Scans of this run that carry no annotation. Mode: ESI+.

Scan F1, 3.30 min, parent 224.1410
79.0538;54
93.0702;397
97.9699;246
101.9501;123
115.0753;76
121.0653;357
141.9588;108
165.0553;999
166.0589;140
209.1542;114

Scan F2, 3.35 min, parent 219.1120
119.0491;566
136.9311;794
163.0402;587
175.0741;350
177.0878;999
177.0985;649
178.0929;261
178.1241;492
189.0914;334
214.0487;415

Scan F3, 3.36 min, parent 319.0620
123.0476;298
137.0604;471
153.0219;300
158.9972;271
160.9851;256
161.0627;334
173.0220;312
217.0520;999
279.0264;404
301.0943;292

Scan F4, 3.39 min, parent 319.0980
123.0437;95
139.0406;23
147.0441;182
165.0547;182
166.0564;25
167.0347;999
168.0377;75
179.0318;29
197.0412;45
209.0423;30

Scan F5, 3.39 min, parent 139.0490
60.9866;152
92.0509;160
93.0343;209
97.9704;149
98.9610;979
98.9840;566
100.9549;170
102.0141;999
111.0439;296
121.0291;385

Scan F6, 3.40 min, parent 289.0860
111.0071;79
123.0454;69
139.0385;999
147.0463;61
151.0386;75
163.0383;186
179.0708;73
205.0492;238
229.0488;45
247.0614;73

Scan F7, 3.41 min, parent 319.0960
123.0458;103
147.0460;168
165.0182;40
165.0487;51
165.0594;53
167.0345;999
179.0323;140
197.0461;46
233.0056;94
233.0158;42

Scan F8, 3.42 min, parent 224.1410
79.0546;87
93.0708;379
97.9693;181
101.9496;114
121.0650;334
141.9610;73
163.0726;43
165.0554;999
166.0583;71
167.0695;50

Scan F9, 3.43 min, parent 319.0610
131.0504;999
139.0383;465
147.0473;225
151.0426;245
153.0183;268
163.0376;179
167.0376;492
233.0200;174
241.0438;214
291.0968;342

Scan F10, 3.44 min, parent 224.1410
79.0537;75
93.0696;317
94.0744;40
97.9693;188
101.9503;119
121.0658;253
122.0692;36
141.9600;52
165.0553;999
166.0586;138

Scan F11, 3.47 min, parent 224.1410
58.0668;52
79.0551;80
93.0708;350
97.9695;221
101.9507;113
121.0655;369
141.9587;86
165.0551;999
166.0600;138
182.9630;53

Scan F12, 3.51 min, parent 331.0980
147.0366;576
153.0156;547
167.0718;999
177.0537;710
210.0825;748
227.0729;723
252.9724;716
271.0467;666
316.9749;559
317.0602;572

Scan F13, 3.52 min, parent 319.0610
137.0596;578
151.0368;728
153.0217;578
161.0729;644
195.0999;600
230.0337;581
257.0424;648
284.1333;999
289.0828;628
302.0996;617

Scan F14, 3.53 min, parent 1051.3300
145.0502;97
147.0449;385
279.0847;95
291.0871;92
303.0504;458
304.0510;76
309.0976;999
310.1008;178
441.1388;141
455.1537;60

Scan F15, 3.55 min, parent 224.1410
58.0645;45
79.0543;59
91.0545;52
93.0708;324
97.9698;103
101.9511;84
121.0655;334
141.9573;49
165.0550;999
166.0579;54

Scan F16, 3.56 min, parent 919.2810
85.0286;79
129.0548;85
145.0505;164
147.0448;475
163.0595;78
291.0866;152
303.0505;413
304.0515;78
309.0966;999
310.1002;152

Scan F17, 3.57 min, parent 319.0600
123.0468;341
137.0646;334
149.0534;229
167.0325;999
170.0306;216
247.0638;285
251.0813;652
257.0832;209
259.0592;271
266.0955;371

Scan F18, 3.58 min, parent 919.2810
85.0290;97
145.0504;208
147.0450;535
163.0617;89
291.0872;132
303.0511;512
304.0534;88
309.0972;999
310.0999;189
455.1533;81

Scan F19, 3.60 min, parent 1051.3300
145.0505;116
147.0453;736
279.0873;122
291.0879;83
303.0505;812
304.0543;141
309.0975;999
310.1011;174
441.1399;93
455.1536;72

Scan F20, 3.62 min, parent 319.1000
153.0205;218
167.0333;999
200.0089;171
225.1102;179
231.0723;197
250.0738;148
259.0803;864
261.0883;140
285.1153;151
303.0922;164

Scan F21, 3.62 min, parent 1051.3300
145.0505;124
147.0451;751
279.0863;129
291.0877;84
303.0505;836
304.0551;124
309.0977;999
310.1011;190
441.1415;107
455.1572;68

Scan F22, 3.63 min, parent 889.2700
85.0294;61
129.0553;84
147.0454;663
279.0874;107
291.0861;127
303.0502;571
304.0531;97
309.0973;999
310.1004;175
441.1390;98

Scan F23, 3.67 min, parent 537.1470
137.0601;333
147.0444;999
195.1010;264
297.1143;408
311.1249;422
319.0768;264
347.0630;428
355.1537;614
367.1520;264
491.1147;457

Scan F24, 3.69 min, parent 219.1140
131.0862;214
141.0693;119
157.0655;165
159.0804;258
169.0658;95
174.0680;359
175.0751;169
189.0912;999
190.0936;165
201.0919;354

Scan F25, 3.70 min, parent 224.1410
79.0561;70
91.0558;47
93.0706;324
97.9682;178
101.9511;169
119.0511;41
121.0663;348
141.9604;103
165.0557;999
166.0585;85

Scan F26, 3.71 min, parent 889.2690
129.0554;79
147.0448;999
148.0477;91
261.0755;78
279.0874;137
291.0861;82
303.0508;893
304.0530;154
309.0974;719
310.0997;116

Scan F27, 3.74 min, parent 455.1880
121.1008;83
139.0397;999
140.0407;84
147.0431;69
151.0401;117
153.0190;210
163.0390;81
231.1025;77
289.0712;821
290.0721;160

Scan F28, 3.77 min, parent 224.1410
79.0546;81
91.0541;39
93.0709;382
97.9707;91
101.9495;162
119.0502;46
121.0654;298
141.9579;90
165.0555;999
166.0589;119

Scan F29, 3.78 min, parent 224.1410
60.0810;51
79.0552;94
91.0535;55
93.0702;319
97.9697;169
101.9503;129
121.0659;226
141.9583;71
165.0553;999
166.0573;89

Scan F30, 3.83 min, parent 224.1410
58.0645;61
93.0708;285
94.0745;39
97.9694;107
101.9495;184
119.0488;54
121.0660;260
141.9575;55
165.0554;999
166.0585;119

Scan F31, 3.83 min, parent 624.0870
153.0168;43
287.0565;101
304.0097;999
305.0110;262
306.0063;88
306.0196;39
316.0112;182
436.0288;54
454.0422;305
455.0419;64

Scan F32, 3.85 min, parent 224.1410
79.0542;58
91.0555;39
93.0694;338
97.9695;101
101.9502;108
121.0645;336
141.9571;53
163.0740;70
165.0557;999
166.0561;87

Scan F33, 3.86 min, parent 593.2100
139.0408;109
147.0451;701
285.0747;999
286.0766;339
287.0511;160
329.0655;442
416.1564;123
433.1050;115
447.1275;875
448.1291;219

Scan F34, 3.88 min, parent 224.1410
79.0552;86
93.0701;257
97.9696;88
101.9482;138
121.0656;310
122.0678;37
141.9607;42
163.0734;115
165.0553;999
166.0572;58

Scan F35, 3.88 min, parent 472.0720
139.0383;322
167.9948;807
168.9969;92
287.0543;101
304.0070;279
333.0719;67
334.0199;999
335.0253;146
336.0157;95
454.0444;181

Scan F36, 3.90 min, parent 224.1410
58.0649;41
60.0814;32
79.0526;66
93.0704;336
97.9685;55
101.9509;167
121.0654;250
163.0728;203
165.0553;999
166.0575;94

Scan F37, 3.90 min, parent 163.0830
83.9290;80
84.9603;262
107.0483;59
121.9627;47
122.9624;64
123.0449;45
124.9574;999
125.9608;137
125.9872;43
148.0566;40

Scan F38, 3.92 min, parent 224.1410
60.0816;36
79.0546;87
93.0702;341
97.9688;94
101.9497;146
121.0648;278
141.9592;48
142.9744;48
165.0549;999
166.0588;65

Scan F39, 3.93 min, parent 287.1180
124.9885;173
139.0407;999
147.0481;281
153.0177;221
163.0378;704
165.0513;198
177.0903;245
206.9403;172
249.0441;183
268.0789;176

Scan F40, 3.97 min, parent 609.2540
139.0385;305
163.0403;159
303.0498;999
305.0598;159
359.0984;182
385.1256;282
395.1267;182
415.0970;159
537.2007;155
591.3634;185

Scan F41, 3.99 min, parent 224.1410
58.0652;68
79.0533;72
93.0705;307
97.9692;90
101.9512;155
119.0501;54
121.0652;371
141.9603;71
165.0548;999
166.0581;146

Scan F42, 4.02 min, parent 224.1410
58.0659;34
79.0549;65
93.0697;311
97.9697;100
101.9504;178
121.0649;329
141.9591;78
142.9773;30
165.0559;999
166.0580;67

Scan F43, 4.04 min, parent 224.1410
58.0643;42
79.0562;46
93.0704;340
97.9710;93
101.9507;169
119.0503;54
121.0664;306
141.9574;59
165.0554;999
166.0595;82

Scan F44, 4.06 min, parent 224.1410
79.0555;90
93.0703;334
94.0739;39
97.9694;97
101.9506;214
121.0654;373
141.9590;75
142.9801;33
165.0553;999
166.0577;110

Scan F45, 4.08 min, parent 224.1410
79.0534;106
93.0704;411
94.0729;43
97.9691;129
101.9501;230
119.0507;60
121.0655;310
141.9584;82
165.0554;999
166.0580;113

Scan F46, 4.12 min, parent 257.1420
136.9320;999
175.0083;621
177.9579;205
228.0877;193
229.0996;372
229.1345;745
230.1295;372
230.1417;140
233.1111;197
242.1022;336

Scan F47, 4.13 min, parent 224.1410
58.0656;34
79.0549;49
91.0559;27
93.0703;369
97.9688;116
101.9509;182
121.0653;294
141.9604;62
165.0557;999
166.0585;92

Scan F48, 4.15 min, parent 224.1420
79.0537;81
93.0706;248
97.9673;46
101.9508;169
119.0495;35
121.0650;222
141.9583;40
165.0551;999
166.0596;155
182.9624;29

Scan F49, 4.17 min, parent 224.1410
79.0536;66
93.0705;389
97.9702;106
101.9504;228
119.0497;53
121.0654;376
141.9583;33
163.0753;28
165.0550;999
166.0582;128

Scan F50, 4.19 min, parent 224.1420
58.0649;43
79.0534;105
93.0705;266
97.9700;98
101.9494;202
119.0481;44
121.0653;264
165.0557;999
166.0580;135
182.9612;47

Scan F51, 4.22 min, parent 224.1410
79.0552;91
93.0704;315
97.1045;42
97.9677;70
101.9513;162
121.0653;258
125.0954;50
141.9589;44
165.0551;999
166.0612;81

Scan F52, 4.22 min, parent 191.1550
71.9512;59
109.1029;96
110.0714;113
121.1013;61
131.0871;84
135.0444;223
135.0814;180
138.0667;999
147.1168;59
173.1340;162

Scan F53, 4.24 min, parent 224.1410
79.0544;89
93.0701;287
94.0751;43
97.9696;110
101.9495;195
119.0478;45
121.0656;301
141.9593;47
165.0556;999
166.0589;121

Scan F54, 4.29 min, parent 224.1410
79.0537;111
93.0705;328
94.0732;45
97.9696;97
101.9502;232
119.0497;45
121.0657;333
141.9341;52
165.0560;999
166.0606;120

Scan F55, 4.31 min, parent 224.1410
79.0547;98
93.0708;314
94.0750;43
97.9686;82
101.9500;233
119.0498;47
121.0650;281
141.9622;53
165.0550;999
166.0572;70

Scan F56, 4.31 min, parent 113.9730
58.0655;837
58.0709;393
59.0723;794
67.0562;666
72.9389;423
74.0119;730
77.0405;999
81.9970;384
89.0403;705
92.0043;427

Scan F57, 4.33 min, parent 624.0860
153.0169;54
304.0090;204
316.0088;732
317.0120;154
318.0061;69
436.0293;57
454.0411;999
455.0432;237
456.0374;128
472.0503;57

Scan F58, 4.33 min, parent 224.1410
79.0547;116
91.0535;96
93.0708;327
97.9686;76
101.9504;191
119.0485;44
121.0650;329
165.0558;999
166.0589;106
167.0742;44

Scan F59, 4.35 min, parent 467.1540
131.0500;737
132.0529;97
163.0401;999
164.0433;79
287.0931;130
288.0951;30
299.0902;17
317.1027;19
319.0806;468
320.0838;116

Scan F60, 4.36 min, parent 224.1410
79.0543;68
93.0707;356
97.9706;77
101.9501;143
119.0489;61
121.0660;269
138.9714;30
141.9561;42
165.0549;999
166.0577;76

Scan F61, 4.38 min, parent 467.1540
117.0345;37
131.0498;648
132.0513;50
163.0394;999
164.0447;85
287.0927;102
319.0811;436
320.0833;46
395.1276;28
467.1530;63

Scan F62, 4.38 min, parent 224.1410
58.0642;42
79.0525;77
93.0709;341
97.9688;113
101.9508;202
119.0509;34
121.0650;221
141.9593;38
165.0558;999
166.0558;67

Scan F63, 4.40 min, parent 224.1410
79.0545;103
93.0702;272
97.9691;73
101.9503;180
119.0493;56
121.0655;239
141.9578;56
165.0550;999
166.0584;95
167.0709;30

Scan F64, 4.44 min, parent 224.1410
79.0542;91
93.0703;291
97.9689;107
101.9498;247
121.0648;217
122.0672;42
141.9583;52
142.9757;46
165.0552;999
166.0584;88

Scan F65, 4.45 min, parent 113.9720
59.0714;374
69.0704;204
72.9366;329
72.9800;148
77.0398;999
90.8915;187
91.0027;230
93.0316;419
96.0536;354
96.0829;245

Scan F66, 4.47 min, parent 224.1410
79.0549;45
93.0707;297
97.9685;97
101.9511;190
121.0650;276
138.9763;39
141.9581;67
142.9747;44
165.0554;999
166.0584;135

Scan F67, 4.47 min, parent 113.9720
58.0645;345
59.0726;146
74.0078;76
77.0415;999
81.9905;373
89.0307;157
91.0558;86
96.0428;140
107.0138;178

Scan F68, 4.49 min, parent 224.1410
79.0553;85
93.0704;395
97.9687;107
101.9505;199
119.0501;63
121.0649;355
141.9571;85
165.0549;999
166.0547;95
182.9649;55

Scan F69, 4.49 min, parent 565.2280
133.0278;290
139.0399;616
167.0743;649
184.0752;999
319.0766;301
329.1032;572
339.1262;397
355.2200;306
550.1677;249
565.2258;724

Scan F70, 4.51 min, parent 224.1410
79.0547;101
91.0554;49
93.0697;355
97.9684;68
101.9510;146
119.0513;40
121.0659;273
142.9765;32
165.0553;999
166.0573;87

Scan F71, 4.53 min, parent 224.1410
79.0540;99
91.0544;45
93.0700;340
97.9690;69
101.9512;219
121.0651;306
141.9615;53
165.0553;999
166.0575;74
182.9614;39

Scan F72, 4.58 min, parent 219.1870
58.0641;32
119.0510;83
135.0431;38
136.9323;78
161.1017;35
163.0381;43
178.1179;34
178.1280;89
203.1437;999
204.1447;138

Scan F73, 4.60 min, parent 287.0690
84.0972;245
121.0292;231
123.0437;427
139.0401;999
157.9482;189
217.0325;270
226.0607;178
231.1463;185
249.0455;364
273.1862;537

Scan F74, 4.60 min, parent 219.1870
119.0500;187
121.1013;63
133.1017;62
135.0437;82
136.9322;347
163.0381;191
178.1231;201
203.1431;999
204.1437;91
204.1597;51

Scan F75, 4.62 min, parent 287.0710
93.0696;157
123.0424;162
125.0015;766
139.0408;547
207.0806;999
215.1780;125
249.0471;191
269.0932;234
269.1602;199
273.1819;199

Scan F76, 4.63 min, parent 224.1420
79.0549;88
93.0701;295
94.0740;54
97.9684;87
101.9516;178
119.0489;53
121.0659;304
142.9774;41
165.0554;999
166.0568;79

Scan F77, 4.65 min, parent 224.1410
79.0544;71
91.0562;41
93.0709;311
97.9678;94
101.9500;151
119.0486;43
121.0652;294
142.9780;47
165.0554;999
166.0582;95

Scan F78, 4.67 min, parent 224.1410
79.0540;113
93.0707;357
97.9683;102
101.9505;183
119.0494;51
121.0655;295
165.0554;999
166.0594;113
180.1745;127
208.1700;90

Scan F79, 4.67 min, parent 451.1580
131.0496;740
132.0543;52
147.0448;999
148.0463;117
287.0941;213
301.1411;36
303.0862;506
304.0795;27
304.0955;55
413.2566;68

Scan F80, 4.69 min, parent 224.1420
79.0546;76
81.0714;49
93.0707;296
97.9690;86
101.9507;176
121.0646;256
165.0553;999
166.0601;122
180.1743;125
208.1712;90

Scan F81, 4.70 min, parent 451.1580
131.0501;664
132.0530;53
147.0453;999
148.0485;84
287.0919;190
301.1415;28
303.0860;477
304.0909;63
413.2119;104
413.2664;91

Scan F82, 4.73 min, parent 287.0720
123.0460;120
139.0376;219
162.0555;120
163.0748;999
164.0752;123
177.0886;293
207.0640;98
207.1030;83
210.0916;116
249.0553;190

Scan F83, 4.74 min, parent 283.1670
69.0462;11
163.0728;22
177.0891;999
178.0909;131
207.0991;208
208.0940;12
208.1037;30
253.1432;15

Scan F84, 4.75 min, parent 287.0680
104.1083;316
123.0424;351
135.0841;295
139.0405;999
153.0184;298
163.0721;389
173.1182;301
245.1124;545
249.0453;394
249.1455;278

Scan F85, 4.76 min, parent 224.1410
79.0535;81
93.0706;357
97.9688;94
101.9504;244
119.0492;56
121.0656;234
141.9595;41
165.0554;999
166.0594;104
182.9656;47

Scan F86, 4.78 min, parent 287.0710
125.0960;249
139.0412;999
163.0757;182
165.0551;182
181.0509;226
189.0001;239
207.0601;268
211.1390;169
249.0460;537
271.1516;188

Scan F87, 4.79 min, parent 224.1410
58.0626;34
79.0542;100
93.0705;279
97.9676;71
101.9504;210
121.0651;204
122.0689;32
141.9593;42
165.0551;999
166.0573;98

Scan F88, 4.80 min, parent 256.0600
165.9783;40
167.9944;23
194.0099;999
194.0498;16
195.0122;115
196.0057;92

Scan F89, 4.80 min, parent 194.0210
71.9530;62
72.9374;68
110.0702;66
113.9648;329
135.0445;145
136.0221;126
138.0672;999
139.0686;69
164.0706;110
165.9788;192

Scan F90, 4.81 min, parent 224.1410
58.0639;45
79.0529;86
93.0699;319
97.9689;70
101.9506;190
119.0508;45
121.0660;256
137.9630;44
165.0552;999
166.0606;105

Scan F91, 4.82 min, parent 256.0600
136.9317;32
165.9779;39
167.9933;22
194.0095;999
195.0128;103
196.0060;94
196.0182;19

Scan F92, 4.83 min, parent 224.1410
79.0541;88
93.0707;343
97.9689;78
101.9506;198
119.0499;34
121.0651;264
142.9782;45
165.0558;999
166.0588;70
182.9622;57

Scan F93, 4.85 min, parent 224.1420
79.0546;63
93.0703;351
97.9704;74
101.9499;199
119.0513;49
121.0655;325
141.9601;53
142.9791;78
165.0547;999
166.0562;115

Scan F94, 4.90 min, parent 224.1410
79.0530;69
93.0709;309
97.9694;61
101.9507;186
119.0502;37
121.0659;257
141.9583;39
142.9777;42
165.0547;999
166.0602;74

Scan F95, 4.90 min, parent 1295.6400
417.3132;526
423.3221;450
436.3210;423
453.3368;573
583.3757;999
601.3867;637
662.4128;347
803.4129;335
1118.4146;377
1295.6207;717

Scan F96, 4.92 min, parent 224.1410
79.0536;82
93.0707;400
97.9672;80
101.9503;224
121.0651;318
122.0699;44
141.9571;32
142.9776;34
165.0552;999
166.0547;70

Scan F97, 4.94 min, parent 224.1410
79.0541;103
93.0710;367
97.9707;40
101.9507;176
119.0491;45
121.0661;277
142.9770;36
163.0722;46
165.0553;999
166.0583;104

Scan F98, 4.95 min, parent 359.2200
93.0686;90
163.0731;509
177.0822;310
177.0942;193
207.1010;999
225.1165;110
239.1253;159
253.1337;204
269.1362;258
283.1548;119

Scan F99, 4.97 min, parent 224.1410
58.0665;38
60.0811;39
79.0546;96
93.0707;335
97.9687;68
101.9500;217
119.0503;37
121.0660;221
165.0555;999
166.0577;103

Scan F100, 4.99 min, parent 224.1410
60.0807;30
79.0543;74
93.0707;279
97.9445;27
97.9696;79
101.9503;231
119.0502;54
121.0648;419
165.0549;999
166.0581;67

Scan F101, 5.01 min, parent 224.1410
58.0640;35
79.0542;64
93.0704;258
97.9704;48
101.9503;188
119.0503;48
121.0652;256
141.9581;32
165.0547;999
166.0577;109

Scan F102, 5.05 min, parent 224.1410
79.0552;78
93.0705;280
99.9679;49
101.9506;213
119.0493;51
121.0651;295
138.9702;28
165.0550;999
166.0599;90
182.9596;31

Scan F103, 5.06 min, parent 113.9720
58.0662;261
59.0728;457
71.9388;212
75.0067;245
77.0377;999
77.0448;268
84.0821;204
89.0380;245
91.0015;392
91.0560;286

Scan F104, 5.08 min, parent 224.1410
79.0547;85
93.0706;311
94.0719;38
97.9681;57
101.9512;209
119.0492;67
121.0651;339
122.0671;46
165.0556;999
166.0590;117

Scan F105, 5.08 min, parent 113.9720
59.0608;449
67.0595;266
77.0341;297
77.0409;999
88.0714;781
89.0362;515
91.0552;432
92.0029;399
99.0994;382
100.0765;266

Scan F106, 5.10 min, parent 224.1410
58.0643;26
60.0814;28
79.0535;67
93.0703;296
97.9696;34
101.9511;227
119.0511;44
121.0654;297
165.0559;999
166.0586;102

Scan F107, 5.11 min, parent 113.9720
58.0617;493
72.9352;270
74.0040;243
77.0388;999
81.9955;305
88.0176;215
89.0356;354
91.0027;157
91.0563;319
93.9251;312

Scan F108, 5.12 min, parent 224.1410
58.0648;42
79.0531;94
93.0708;356
94.0745;48
97.9687;55
101.9508;186
119.0481;52
121.0657;273
165.0551;999
166.0591;111

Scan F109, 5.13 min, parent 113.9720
58.0659;677
59.0717;455
70.0648;104
74.0611;126
74.9359;177
77.0381;999
89.0450;133

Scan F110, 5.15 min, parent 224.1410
58.0655;35
79.0543;74
93.0703;311
94.0740;31
97.9708;50
101.9500;269
119.0503;34
121.0652;242
165.0548;999
166.0583;72

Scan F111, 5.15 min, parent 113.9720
58.0540;457
58.0622;271
59.0751;357
68.9989;442
72.0432;685
75.0262;471
77.0377;999
91.0529;913
95.0255;528
98.9886;585

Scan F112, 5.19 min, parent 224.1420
79.0553;85
93.0699;326
101.9522;227
119.0468;64
121.0651;330
165.0557;999
166.0578;123
182.1266;64
186.1293;80
187.1311;702

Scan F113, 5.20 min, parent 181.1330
93.0703;127
95.0864;191
107.0856;385
121.1016;268
135.1175;999
136.1213;116
139.0758;202
145.1025;225
163.1121;872
164.1163;103

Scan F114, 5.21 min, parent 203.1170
83.0870;210
113.9642;254
121.0454;999
121.0642;367
122.9639;212
124.9626;417
146.0251;221
146.0517;218
166.9171;287
185.0963;265

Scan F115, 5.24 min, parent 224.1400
79.0533;82
93.0704;299
97.9677;41
101.9513;257
119.0507;41
121.0652;284
122.0683;38
165.0555;999
166.0571;136
187.1298;87

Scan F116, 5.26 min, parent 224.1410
79.0552;59
93.0706;320
97.9704;53
101.9501;171
119.0513;67
121.0652;295
122.0713;42
141.9586;37
165.0554;999
166.0596;105

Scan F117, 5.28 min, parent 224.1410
58.0674;51
60.0809;40
79.0539;87
93.0706;391
101.9502;268
119.0480;51
121.0646;269
122.0696;56
165.0551;999
166.0598;109

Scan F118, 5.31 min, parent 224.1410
58.0653;52
79.0552;99
93.0700;373
97.9700;44
101.9500;289
119.0482;63
121.0652;372
142.9740;54
165.0555;999
166.0594;136

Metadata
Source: Camellia sinensis
Material: green tea
Title: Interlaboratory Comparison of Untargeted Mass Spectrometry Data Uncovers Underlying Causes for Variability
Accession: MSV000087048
